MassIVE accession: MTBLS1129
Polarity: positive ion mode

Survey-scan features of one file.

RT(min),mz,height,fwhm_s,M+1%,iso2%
1.25,268.103,2.0e4,4,-,-
1.29,218.145,2.9e4,5,-,-
1.46,152.056,4.2e4,6,7,-
1.47,137.047,4.1e5,5,5,-
1.47,559.150,7.2e4,4,20,4
1.47,353.039,2.1e4,6,-,-
1.48,291.070,3.0e5,7,9,1
1.48,307.044,9.5e4,8,-,-
1.52,214.918,1.1e6,1,-,-
1.52,84.959,1.0e6,1,1,-
1.52,186.923,2.2e5,2,-,-
1.52,344.877,2.1e5,2,-,-
1.52,238.884,1.1e5,2,-,-
1.52,232.928,1.1e5,1,-,-
1.52,298.042,1.0e5,1,15,-
1.52,279.095,7.1e4,2,16,-
1.52,316.053,3.9e4,1,-,-
1.52,88.952,3.1e4,1,-,-
1.52,198.939,1.8e4,1,-,-
1.52,77.038,1.7e4,1,-,-
1.53,214.090,6.8e4,354,-,-
1.66,173.078,4.6e4,5,6,-
1.71,128.019,2.3e4,78,-,-
1.74,143.998,1.2e5,53,-,-
1.77,188.066,2.4e4,3,10,-
1.87,346.036,2.3e4,2,-,-
1.87,355.039,1.9e4,2,-,-
1.87,112.050,1.7e4,2,-,-
1.87,542.067,1.6e4,2,17,-
1.88,354.030,1.7e4,2,24,-
1.88,152.056,3.5e4,3,-,-
1.90,120.082,2.2e6,3,8,-
1.90,166.086,4.1e5,2,7,-
1.90,103.055,3.2e5,2,6,-
1.90,250.038,4.3e4,3,-,-
1.90,95.049,3.9e4,2,6,-
1.90,118.064,3.3e4,2,-,-
1.90,120.336,2.8e4,2,-,-
1.90,149.058,2.7e4,2,10,-
1.90,369.111,1.6e4,2,16,-
1.90,102.046,1.6e4,2,-,-
1.93,320.096,3.0e4,2,12,-
1.97,342.166,2.4e4,2,-,-
1.97,488.235,2.0e4,2,23,-
1.97,574.128,2.2e4,2,23,-
2.02,214.918,1.1e6,1,-,-
2.02,84.959,9.5e5,1,-,-
2.02,186.922,2.1e5,2,-,-
2.02,232.928,1.0e5,2,-,-
2.02,298.042,8.2e4,2,-,-
2.02,279.095,5.7e4,2,-,-
2.02,316.054,3.1e4,2,-,-
2.02,198.939,2.1e4,1,-,-
2.09,427.140,4.4e4,2,18,6
2.10,172.073,3.6e5,2,5,-
2.10,128.045,7.4e4,2,-,-
2.11,217.104,4.3e5,2,-,-
2.12,230.141,9.2e4,2,12,-
2.14,384.116,2.1e4,2,16,-
2.22,232.154,3.1e4,2,12,-
2.22,297.169,3.8e4,2,30,-
2.22,417.246,3.7e4,2,18,4
2.23,365.211,6.3e4,2,36,-
2.24,302.195,4.2e4,2,15,-
2.30,261.130,1.1e5,2,9,-
2.33,188.071,9.6e5,2,9,1
2.33,146.060,1.4e5,2,8,-
2.33,118.064,7.0e4,2,8,-
2.33,205.097,3.9e4,2,12,-
2.33,485.359,3.4e4,2,26,-
2.33,170.060,2.8e4,2,12,-
2.33,243.181,2.3e4,2,32,-
2.33,159.092,1.9e4,2,-,-
2.33,132.080,1.7e4,2,-,-
2.33,115.053,1.7e4,2,-,-
2.33,117.056,1.6e4,2,-,-
2.36,708.363,4.2e4,2,44,-
2.36,566.893,3.3e4,2,-,-
2.36,590.317,3.2e4,2,-,-
2.36,567.091,2.5e4,2,-,-
2.36,708.111,2.5e4,3,126,-
2.36,590.059,2.3e4,3,86,-
2.36,566.691,2.0e4,2,12,-
2.40,437.261,1.6e4,2,47,-
2.42,261.143,2.1e4,2,12,-
2.42,442.559,1.7e4,2,68,-
2.44,305.158,6.4e4,2,-,-
2.44,283.175,1.8e4,2,-,-
2.44,686.315,2.7e4,2,31,-
2.50,520.243,5.1e4,3,77,-
2.50,760.883,3.6e4,3,81,-
2.50,174.021,2.3e4,2,-,-
2.50,128.018,1.6e4,186,-,-
2.52,214.918,1.1e6,1,4,-
2.52,84.959,9.0e5,1,-,-
2.52,186.922,2.0e5,2,-,-
2.52,344.877,1.9e5,1,-,-
2.52,232.928,1.0e5,1,-,-
2.52,298.042,6.0e4,1,-,-
2.52,279.094,5.6e4,2,-,-
2.52,213.985,4.9e4,2,-,-
2.52,241.977,3.2e4,2,-,-
2.52,316.054,2.5e4,1,-,-
2.52,88.951,2.3e4,2,-,-
2.52,198.939,1.9e4,2,-,-
2.53,510.585,3.0e5,2,77,-
2.53,765.369,3.8e4,2,72,-
2.53,523.234,3.5e4,3,79,-
2.53,392.679,2.9e4,2,38,-
2.53,392.928,2.4e4,3,-,-
2.54,396.872,2.1e4,2,62,-
2.56,349.183,5.0e4,2,14,-
2.56,327.200,2.6e4,2,14,-
2.60,709.938,2.1e4,2,-,-
2.61,710.226,1.6e4,2,-,-
2.61,652.809,3.1e5,2,59,-
2.61,316.212,1.8e5,2,14,-
2.61,448.192,6.7e4,2,64,-
2.61,671.778,2.0e4,2,64,-
2.63,442.590,2.7e4,2,75,-
2.66,393.209,3.2e4,2,14,-
2.66,388.253,2.2e4,2,-,-
2.69,543.616,2.8e4,2,84,-
2.69,617.361,3.1e4,2,28,6
2.74,400.585,2.2e4,2,57,-
2.75,432.279,2.9e4,2,17,-
2.75,437.236,2.8e4,2,15,-
2.78,544.628,2.2e4,2,79,-
2.81,314.067,5.4e4,2,13,-
2.81,443.268,2.1e4,2,65,-
2.81,462.254,2.0e4,2,23,-
2.84,476.305,2.0e4,2,19,-
2.84,235.181,1.7e5,2,12,-
2.85,307.482,3.6e4,3,27,-
2.85,431.997,1.7e4,3,20,14
2.87,393.204,1.3e5,2,40,-
2.87,393.454,1.1e5,2,-,-
2.87,523.932,6.7e4,2,90,-
2.87,393.955,1.6e4,2,-,-
2.88,520.803,6.6e5,2,51,-
2.88,360.188,5.4e4,2,53,-
2.88,539.777,3.7e4,2,46,-
2.88,521.037,3.1e4,2,-,-
2.88,531.792,2.1e4,2,54,-
2.93,564.320,5.4e4,2,49,-
2.95,599.840,2.7e4,2,57,-
2.95,571.326,2.6e4,2,57,-
2.97,606.846,1.6e4,2,63,-
2.99,459.228,2.3e4,2,55,-
2.99,459.482,2.2e4,2,-,-
3.00,437.251,1.7e4,2,37,-
3.02,214.918,1.1e6,1,4,-
3.02,84.959,9.1e5,1,-,-
3.02,186.922,2.0e5,2,-,-
3.02,232.928,1.1e5,1,-,-
3.02,298.042,5.6e4,1,-,-
3.02,279.094,5.2e4,1,17,-
3.02,316.052,1.7e4,1,-,-
3.06,258.215,7.7e4,3,33,-
3.06,515.419,3.4e4,2,33,-
3.12,470.761,6.9e4,2,49,-
3.15,229.142,2.2e4,4,-,-
3.16,239.088,3.8e4,3,10,-
3.16,229.139,2.0e4,6,-,-
3.17,182.191,5.5e4,3,12,-
3.26,622.352,5.3e4,1,59,-
3.26,427.885,2.3e4,2,65,-
3.26,641.321,1.8e4,2,67,-
3.26,633.336,1.7e4,2,74,-
3.27,259.199,1.8e4,3,-,-
3.30,299.109,1.7e4,2,13,-
3.33,185.114,1.9e4,3,-,-
3.33,705.228,1.8e4,4,-,-
3.33,705.150,1.8e4,3,-,-
3.34,769.245,2.3e4,4,-,-
3.35,240.150,2.1e4,2,18,-
3.43,203.063,1.7e4,3,14,-
3.52,214.918,9.8e5,1,4,-
3.52,84.959,8.8e5,1,-,-
3.52,186.922,1.9e5,1,-,-
3.52,344.877,1.8e5,1,-,-
3.52,232.928,9.3e4,1,-,-
3.52,298.043,4.5e4,1,-,-
3.52,362.887,2.9e4,2,-,-
3.52,88.951,2.4e4,3,-,-
3.52,198.940,1.9e4,1,11,15
3.52,167.012,1.7e4,261,-,-
3.54,218.212,6.8e4,2,11,-
3.54,171.148,3.1e4,2,10,-
3.55,712.049,5.4e4,2,114,-
3.55,289.226,8.5e4,2,18,2
3.57,97.990,5.1e4,245,-,-
3.62,233.077,1.5e5,3,9,1
3.63,646.575,2.1e4,2,40,-
4.01,214.918,8.8e5,1,-,-
4.01,84.959,8.0e5,1,-,-
4.01,232.928,8.7e4,1,-,-
4.01,298.043,4.0e4,1,-,-
4.01,279.094,4.0e4,1,19,-
4.21,471.183,2.1e4,2,18,-
4.26,246.241,1.4e5,2,13,-
4.27,435.167,1.3e5,3,16,47
4.27,187.127,7.7e4,3,10,5
4.27,479.142,3.0e4,3,17,102
4.32,261.110,7.5e4,3,12,-
4.35,199.182,1.6e4,3,10,-
4.36,112.977,1.6e4,255,-,-
4.40,261.110,2.2e5,3,10,-
4.51,214.918,1.0e6,1,-,-
4.51,84.959,8.9e5,1,-,-
4.51,186.922,1.9e5,3,-,-
4.51,344.877,1.9e5,2,-,-
4.51,232.928,9.1e4,1,-,-
4.51,298.042,4.1e4,2,-,-
4.51,362.888,2.6e4,1,-,-
4.51,241.978,2.2e4,1,-,-
4.66,158.154,1.1e5,3,8,-
4.67,130.966,3.1e4,183,-,-
4.71,225.195,3.1e4,3,-,-
4.73,292.150,1.9e4,3,14,-
4.87,142.976,3.6e4,261,-,-
4.89,275.277,5.2e4,2,9,-
4.90,299.183,3.1e4,3,13,-
4.92,230.246,2.2e4,3,-,-
4.95,290.270,8.6e4,2,15,2
4.96,616.177,4.7e4,3,35,7
5.01,214.918,1.0e6,1,-,-
5.01,84.959,8.6e5,1,-,-
5.01,232.928,9.2e4,1,-,-
5.01,279.095,5.8e4,2,-,-
5.01,298.043,3.8e4,1,-,-
5.01,362.887,2.6e4,2,-,-
5.01,88.951,2.4e4,1,-,-
5.01,241.978,2.2e4,2,-,-
5.02,125.986,1.8e5,120,-,-
5.11,215.158,2.4e4,3,-,-
5.11,491.229,2.1e4,2,28,52
5.11,242.285,2.0e5,3,14,-
5.21,230.246,2.7e4,3,-,-
5.32,387.323,5.2e4,3,19,3
5.41,437.193,2.0e4,3,24,5
5.43,429.367,2.3e4,3,23,-
5.44,346.197,1.7e4,3,19,-
5.45,459.249,5.2e5,3,19,2
5.45,475.221,1.1e5,3,20,8
5.45,238.109,2.1e4,3,21,-
5.45,459.465,2.1e4,2,5,-
5.47,413.337,6.7e4,3,20,3
5.49,302.305,3.2e4,3,18,-
5.51,214.918,9.5e5,1,-,-
5.51,84.959,8.2e5,1,-,-
5.51,186.923,1.8e5,2,-,-
5.51,232.928,8.9e4,1,-,-
5.51,298.042,3.2e4,2,-,-
5.51,88.951,2.3e4,1,-,-
5.54,158.026,2.7e4,449,-,-
5.61,354.284,8.7e4,3,15,2
5.61,359.239,7.7e4,3,14,3
5.62,337.105,9.9e4,3,15,2
5.62,468.308,2.9e4,3,22,-
5.64,263.201,2.4e4,3,-,-
5.73,289.143,4.0e4,3,-,-
5.80,494.325,9.1e4,5,22,4
5.80,266.638,2.2e4,5,26,-
5.82,255.193,2.2e4,3,-,-
5.84,299.218,8.3e4,3,13,3
5.84,81.520,2.3e4,177,-,-
5.85,343.244,2.2e4,3,16,-
5.91,520.339,6.2e4,3,24,4
5.91,279.647,1.7e4,3,31,-
5.96,482.321,2.7e4,3,22,5
5.98,568.337,3.6e4,3,28,6
5.99,478.293,2.4e4,3,25,5
6.01,214.918,9.7e5,1,-,-
6.01,84.959,8.3e5,1,-,-
6.01,232.928,9.4e4,1,-,-
6.01,279.094,5.3e4,2,-,-
6.01,298.041,3.1e4,2,-,-
6.01,88.952,2.3e4,2,-,-
6.02,542.319,7.2e4,3,22,-
6.02,520.341,9.9e5,3,19,2
6.02,279.647,1.7e5,3,-,-
6.02,104.106,9.8e4,4,4,-
6.02,544.338,6.7e4,3,24,-
6.02,520.570,4.1e4,3,7,-
6.02,604.289,2.8e4,3,29,-
6.02,291.646,1.7e4,3,29,-
6.16,279.233,2.3e4,3,-,-
6.16,279.229,2.2e4,5,-,-
6.17,496.339,6.1e5,3,19,2
6.17,267.648,9.9e4,3,23,-
6.17,518.322,6.7e4,3,20,-
6.17,104.106,6.5e4,4,5,-
6.17,580.291,2.6e4,3,27,8
6.17,496.564,2.6e4,3,4,-
6.23,303.231,1.9e4,3,22,-
6.26,546.354,2.9e4,3,30,6
6.26,269.207,8.7e4,3,14,-
6.26,752.512,5.5e4,3,35,9
6.27,313.235,3.4e5,3,12,1
6.27,357.260,4.5e4,3,16,-
6.27,291.252,1.9e4,3,17,-
6.27,336.309,1.8e4,3,19,-
6.28,454.293,1.5e5,3,18,3
6.28,708.487,1.5e5,3,31,7
6.28,713.441,2.8e4,4,34,8
6.28,335.278,2.5e4,3,-,-
6.28,246.623,1.7e4,3,-,-
6.28,476.275,1.6e4,3,19,-
6.29,664.462,2.4e5,4,29,6
6.29,494.290,1.6e4,2,46,-
6.30,669.418,4.7e4,4,29,6
6.31,496.343,4.2e6,4,35,4
6.31,267.648,8.5e5,3,20,-
6.31,580.292,1.5e5,4,-,-
6.31,276.650,6.9e4,4,24,-
6.31,309.621,5.3e4,4,31,-
6.31,597.282,3.8e4,4,29,5
6.31,603.296,2.6e4,4,24,6
6.31,356.528,1.8e4,3,51,-
6.31,518.322,1.4e6,3,19,2
6.31,496.567,3.3e5,3,20,-
6.31,515.314,2.2e5,3,48,-
6.31,496.745,1.2e5,3,31,-
6.31,496.854,8.6e4,3,-,-
6.31,534.292,8.0e4,3,21,7
6.31,459.246,5.9e4,3,19,4
6.31,478.330,5.7e4,3,22,-
6.31,518.550,5.6e4,3,5,-
6.31,497.858,5.2e4,3,-,-
6.31,268.656,3.9e4,2,20,-
6.31,497.965,2.8e4,3,-,-
6.31,507.323,2.7e4,3,59,-
6.31,526.300,2.4e4,3,57,-
6.31,762.976,2.1e4,2,81,-
6.31,280.174,2.0e4,3,-,-
6.31,301.634,1.9e4,4,40,-
6.31,184.072,1.7e4,4,-,-
6.31,564.313,1.6e4,4,39,28
6.32,620.435,3.5e5,4,26,5
6.32,104.106,1.4e5,6,4,-
6.32,625.390,6.5e4,4,27,5
6.33,576.409,4.3e5,4,24,4
6.34,581.366,8.3e4,4,26,5
6.34,544.336,2.8e4,3,22,-
6.34,559.383,1.6e4,4,-,-
6.34,522.355,1.8e5,3,20,3
6.34,400.341,4.7e4,3,22,-
6.34,560.409,1.6e4,3,-,-
6.35,532.383,3.7e5,4,23,-
6.35,280.653,3.6e4,3,-,-
6.35,560.414,1.6e4,3,30,-
6.35,537.337,1.1e5,4,24,4
6.36,488.357,2.4e5,4,20,3
6.36,493.312,1.9e5,4,21,3
6.36,421.232,9.3e4,3,15,-
6.36,399.249,3.2e4,4,-,-
6.36,471.330,2.6e4,4,-,-
6.36,516.387,2.0e4,4,29,-
6.37,472.361,3.2e4,4,25,-
6.37,449.288,1.9e5,4,19,3
6.37,444.332,1.1e5,4,20,3
6.38,405.261,2.0e5,4,18,2
6.38,361.235,1.3e5,4,17,2
6.38,427.305,3.2e4,4,-,-
6.38,383.277,2.2e4,4,-,-
6.38,428.333,2.5e4,5,23,4
6.38,317.207,2.1e4,4,20,-
6.44,480.310,1.7e5,3,19,-
6.44,259.631,1.8e4,3,27,-
6.45,426.357,2.1e4,3,-,-
6.47,522.355,2.4e6,3,24,3
6.47,544.337,6.1e5,3,17,-
6.47,280.657,3.6e5,3,-,-
6.47,104.106,1.2e5,6,5,-
6.47,522.589,1.1e5,3,17,-
6.47,281.154,8.4e4,4,-,-
6.47,606.307,5.8e4,3,27,6
6.47,522.771,3.9e4,3,19,-
6.47,541.329,3.2e4,3,53,-
6.47,560.309,2.6e4,3,22,10
6.47,272.666,2.4e4,3,41,-
6.47,522.883,2.2e4,2,40,-
6.47,485.263,2.1e4,3,-,-
6.47,289.658,2.0e4,4,29,-
6.47,544.576,1.9e4,2,-,-
6.47,623.297,1.7e4,4,25,-
6.47,438.297,6.2e5,3,17,3
6.47,238.627,3.8e4,3,-,-
6.47,438.511,2.8e4,3,4,-
6.47,322.630,2.4e4,4,34,-
6.47,499.298,2.2e4,3,51,-
6.47,433.201,2.1e4,3,19,-
6.47,504.343,2.0e4,3,24,-
6.48,460.280,3.9e4,4,21,-
6.48,482.358,2.4e4,4,24,-
6.48,476.246,2.1e4,4,20,-
6.51,214.918,9.6e5,1,-,-
6.51,84.959,7.9e5,1,-,-
6.51,232.928,9.4e4,1,-,-
